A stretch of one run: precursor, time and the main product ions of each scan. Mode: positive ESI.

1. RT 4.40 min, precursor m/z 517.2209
102.067 | 7; 133.084 | 6; 142.939 | 100; 144.934 | 6; 145.055 | 4; 160.952 | 10;
162.114 | 7; 189.091 | 6; 313.898 | 4; 351.142 | 5; 357.277 | 10; 441.740 | 5;
472.126 | 5; 473.465 | 6; 474.107 | 5; 514.310 | 4; 515.461 | 4; 517.223 | 41

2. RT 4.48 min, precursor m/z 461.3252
85.029 | 6; 120.078 | 8; 125.036 | 8; 125.133 | 6; 183.089 | 6; 228.984 | 11;
247.927 | 10; 285.141 | 7; 303.001 | 9; 304.969 | 7; 331.168 | 8; 338.995 | 7;
349.129 | 6; 408.883 | 6; 409.283 | 7; 417.839 | 8; 458.824 | 13; 461.322 | 100

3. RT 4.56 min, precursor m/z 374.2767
145.102 | 4; 147.117 | 3; 157.102 | 3; 159.118 | 6; 171.117 | 3; 185.132 | 4;
199.148 | 6; 213.164 | 5; 227.179 | 4; 239.180 | 9; 245.154 | 8; 254.204 | 6;
273.185 | 3; 337.251 | 6; 355.264 | 100; 356.267 | 28; 357.268 | 3; 374.276 | 11

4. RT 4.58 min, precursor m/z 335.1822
123.034 | 23; 145.103 | 15; 149.060 | 56; 169.018 | 15; 181.858 | 25; 192.030 | 18;
210.033 | 16; 219.053 | 20; 227.137 | 18; 228.153 | 20; 255.160 | 24; 260.145 | 20;
267.048 | 15; 313.112 | 24; 322.124 | 27; 324.156 | 16; 333.068 | 16; 335.181 | 100

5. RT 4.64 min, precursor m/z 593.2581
124.079 | 12; 133.085 | 6; 180.100 | 62; 181.103 | 6; 211.124 | 6; 269.132 | 8;
291.163 | 5; 303.171 | 65; 343.165 | 100; 344.172 | 11; 365.142 | 6; 468.248 | 14;
493.190 | 6; 511.209 | 6; 555.266 | 6; 573.276 | 15; 590.308 | 19; 591.316 | 67

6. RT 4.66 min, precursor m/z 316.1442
120.080 | 9; 124.075 | 14; 126.093 | 12; 138.094 | 10; 140.033 | 10; 149.061 | 54;
161.138 | 9; 163.075 | 9; 166.089 | 11; 178.056 | 11; 180.102 | 100; 196.067 | 11;
222.045 | 16; 240.049 | 11; 258.060 | 13; 269.049 | 11; 303.170 | 44; 304.178 | 11

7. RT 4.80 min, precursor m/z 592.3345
124.075 | 5; 138.092 | 6; 180.101 | 47; 181.105 | 8; 271.151 | 7; 303.171 | 72;
304.175 | 9; 343.164 | 100; 344.171 | 25; 345.174 | 7; 347.179 | 4; 464.228 | 6;
465.221 | 10; 466.237 | 9; 467.237 | 6; 534.335 | 6; 589.304 | 17; 590.308 | 7

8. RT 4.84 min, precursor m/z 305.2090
117.993 | 8; 153.021 | 7; 180.106 | 6; 181.103 | 11; 182.112 | 9; 192.008 | 7;
193.098 | 5; 202.099 | 9; 229.092 | 10; 265.063 | 12; 269.105 | 6; 276.975 | 5;
277.112 | 7; 279.044 | 6; 286.998 | 7; 293.140 | 6; 303.188 | 9; 305.210 | 100

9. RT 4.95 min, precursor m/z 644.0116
219.014 | 11; 238.851 | 9; 266.069 | 8; 270.023 | 11; 274.092 | 9; 345.084 | 8;
364.940 | 8; 410.148 | 11; 415.109 | 10; 450.167 | 9; 455.170 | 9; 480.168 | 9;
545.652 | 11; 557.257 | 12; 625.222 | 9; 640.352 | 12; 642.323 | 10; 644.012 | 100

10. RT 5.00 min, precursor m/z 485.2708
79.052 | 9; 123.077 | 11; 140.065 | 11; 162.114 | 100; 202.974 | 9; 248.072 | 9;
251.036 | 12; 261.041 | 13; 279.997 | 9; 299.266 | 9; 315.995 | 11; 351.148 | 8;
396.252 | 8; 405.263 | 10; 415.721 | 11; 418.944 | 9; 425.369 | 9; 485.272 | 29

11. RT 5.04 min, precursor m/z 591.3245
164.068 | 6; 283.142 | 8; 285.246 | 10; 303.166 | 9; 308.230 | 8; 329.149 | 7;
333.182 | 8; 343.165 | 100; 344.174 | 38; 437.188 | 6; 447.222 | 9; 453.173 | 6;
464.223 | 10; 465.228 | 13; 467.231 | 16; 468.247 | 7; 588.243 | 6; 589.305 | 15

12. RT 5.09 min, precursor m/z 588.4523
162.100 | 2; 171.105 | 3; 180.110 | 7; 295.212 | 2; 304.217 | 35; 304.718 | 12;
305.222 | 4; 307.225 | 100; 308.228 | 11; 446.336 | 35; 446.837 | 19; 447.338 | 5

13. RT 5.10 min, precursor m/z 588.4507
180.107 | 2; 304.217 | 16; 304.716 | 4; 307.225 | 100; 308.232 | 10; 343.167 | 6;
446.336 | 11; 446.835 | 7; 447.336 | 3

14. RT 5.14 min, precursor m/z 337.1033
83.049 | 5; 85.028 | 4; 99.989 | 7; 102.053 | 4; 110.057 | 4; 134.091 | 4;
171.069 | 4; 179.107 | 7; 191.132 | 4; 231.041 | 4; 234.224 | 5; 255.119 | 4;
269.074 | 4; 278.245 | 4; 282.895 | 4; 324.133 | 4; 330.910 | 4; 337.104 | 100

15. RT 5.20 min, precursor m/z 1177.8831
149.131 | 3; 175.148 | 3; 207.139 | 2; 243.210 | 2; 275.202 | 3; 339.272 | 3;
357.280 | 100; 358.281 | 27; 359.287 | 4; 375.290 | 13; 376.294 | 3; 749.570 | 3;
750.578 | 2; 785.593 | 28; 786.598 | 21; 787.601 | 4

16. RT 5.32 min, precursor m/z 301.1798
88.044 | 87; 95.086 | 72; 106.090 | 59; 117.068 | 51; 135.111 | 51; 163.120 | 87;
173.023 | 59; 179.089 | 64; 185.113 | 64; 190.915 | 49; 205.195 | 49; 206.975 | 56;
209.021 | 82; 213.932 | 100; 214.903 | 64; 223.205 | 51; 249.040 | 54; 299.124 | 77

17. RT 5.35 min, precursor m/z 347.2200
80.059 | 8; 99.043 | 8; 101.072 | 7; 116.069 | 7; 180.099 | 10; 220.149 | 7;
228.913 | 7; 233.199 | 7; 235.105 | 9; 247.184 | 8; 247.935 | 11; 266.160 | 10;
278.153 | 8; 296.034 | 7; 303.039 | 10; 326.029 | 8; 330.146 | 8; 347.220 | 100

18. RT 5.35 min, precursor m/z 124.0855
83.060 | 8; 84.962 | 13; 124.086 | 100

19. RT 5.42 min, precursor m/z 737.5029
184.071 | 3; 201.115 | 3; 209.049 | 2; 216.980 | 2; 279.961 | 2; 285.245 | 2;
337.145 | 2; 460.947 | 2; 489.755 | 3; 542.194 | 2; 589.096 | 2; 649.806 | 2;
654.745 | 2; 681.441 | 2; 690.100 | 2; 734.581 | 2; 735.476 | 3; 737.503 | 100

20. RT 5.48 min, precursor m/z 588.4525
124.028 | 2; 171.105 | 3; 214.123 | 9; 304.217 | 13; 304.718 | 7; 307.225 | 100;
308.229 | 12; 446.334 | 20; 446.836 | 13; 447.336 | 3

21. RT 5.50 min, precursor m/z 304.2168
95.089 | 5; 98.015 | 4; 98.976 | 4; 99.019 | 7; 111.021 | 9; 120.031 | 4;
124.028 | 10; 133.035 | 6; 162.100 | 9; 171.104 | 11; 180.109 | 16; 189.111 | 4;
205.117 | 4; 214.123 | 40; 284.297 | 9; 295.210 | 5; 302.307 | 12; 304.217 | 100

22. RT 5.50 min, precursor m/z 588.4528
214.122 | 3; 304.218 | 10; 304.717 | 3; 307.161 | 3; 307.225 | 100; 308.227 | 13;
343.165 | 4; 446.333 | 10; 446.834 | 6; 447.338 | 2

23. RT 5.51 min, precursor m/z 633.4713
265.153 | 2; 304.217 | 2; 307.224 | 91; 308.231 | 14; 309.238 | 3; 325.221 | 4;
346.232 | 2; 349.192 | 4; 349.236 | 100; 350.238 | 20; 351.244 | 2; 467.335 | 4;
467.838 | 2; 488.342 | 3

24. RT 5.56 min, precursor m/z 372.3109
85.028 | 56; 85.065 | 8; 116.072 | 10; 189.944 | 12; 264.179 | 9; 268.263 | 14;
279.020 | 9; 310.184 | 13; 327.691 | 11; 339.681 | 10; 349.001 | 15; 350.147 | 10;
354.296 | 10; 355.269 | 11; 358.001 | 9; 370.200 | 21; 370.299 | 13; 372.315 | 100

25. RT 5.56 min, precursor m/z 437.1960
79.040 | 4; 85.102 | 10; 95.085 | 10; 98.984 | 4; 161.018 | 5; 173.023 | 6;
185.027 | 5; 194.954 | 4; 268.264 | 18; 276.835 | 4; 297.242 | 6; 299.257 | 100;
300.257 | 11; 362.019 | 4; 374.658 | 8; 377.463 | 4; 422.271 | 17; 437.198 | 21

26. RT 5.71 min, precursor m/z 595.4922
172.113 | 2; 181.118 | 2; 306.232 | 14; 306.734 | 6; 309.240 | 100; 310.244 | 18;
311.246 | 2; 449.359 | 13; 449.861 | 8; 450.361 | 3

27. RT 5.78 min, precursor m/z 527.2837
142.030 | 13; 142.919 | 12; 142.939 | 100; 144.936 | 13; 160.948 | 13; 200.085 | 8;
201.028 | 10; 233.069 | 10; 309.235 | 10; 339.291 | 12; 341.309 | 45; 342.306 | 11;
349.074 | 9; 352.282 | 10; 369.392 | 10; 382.721 | 10; 493.691 | 9; 525.415 | 15

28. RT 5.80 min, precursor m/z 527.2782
98.984 | 11; 106.048 | 7; 142.939 | 100; 154.944 | 7; 245.073 | 7; 257.068 | 7;
293.017 | 8; 317.200 | 7; 341.305 | 38; 354.293 | 8; 384.697 | 11; 385.712 | 8;
392.204 | 9; 423.294 | 7; 443.877 | 7; 460.679 | 9; 506.346 | 7; 524.473 | 9

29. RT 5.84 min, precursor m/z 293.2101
113.057 | 68; 119.083 | 78; 135.079 | 81; 135.118 | 57; 169.106 | 68; 170.110 | 49;
185.021 | 70; 201.006 | 81; 212.125 | 76; 217.198 | 100; 219.212 | 59; 229.198 | 51;
235.166 | 81; 241.188 | 65; 257.221 | 59; 264.195 | 51; 273.036 | 68; 275.237 | 54

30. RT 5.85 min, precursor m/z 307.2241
81.070 | 5; 126.055 | 5; 137.057 | 5; 143.116 | 3; 155.011 | 4; 189.118 | 5;
196.072 | 4; 207.066 | 4; 214.126 | 5; 262.001 | 4; 286.169 | 3; 286.307 | 4;
288.907 | 5; 298.729 | 4; 305.154 | 11; 305.214 | 11; 307.226 | 100

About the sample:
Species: Homo sapiens
MS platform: impact
Study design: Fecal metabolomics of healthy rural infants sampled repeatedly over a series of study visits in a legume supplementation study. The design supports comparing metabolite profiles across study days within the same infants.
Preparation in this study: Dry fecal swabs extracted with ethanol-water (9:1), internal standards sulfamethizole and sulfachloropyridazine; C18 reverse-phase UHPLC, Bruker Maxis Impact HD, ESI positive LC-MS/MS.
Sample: method: C18 reverse phase, ESI positive, Maxis Impact HD; extract: ethanol-water (9:1); clinical group: healthy; material: feces; time: day 12
Data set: Malawi Legume Study
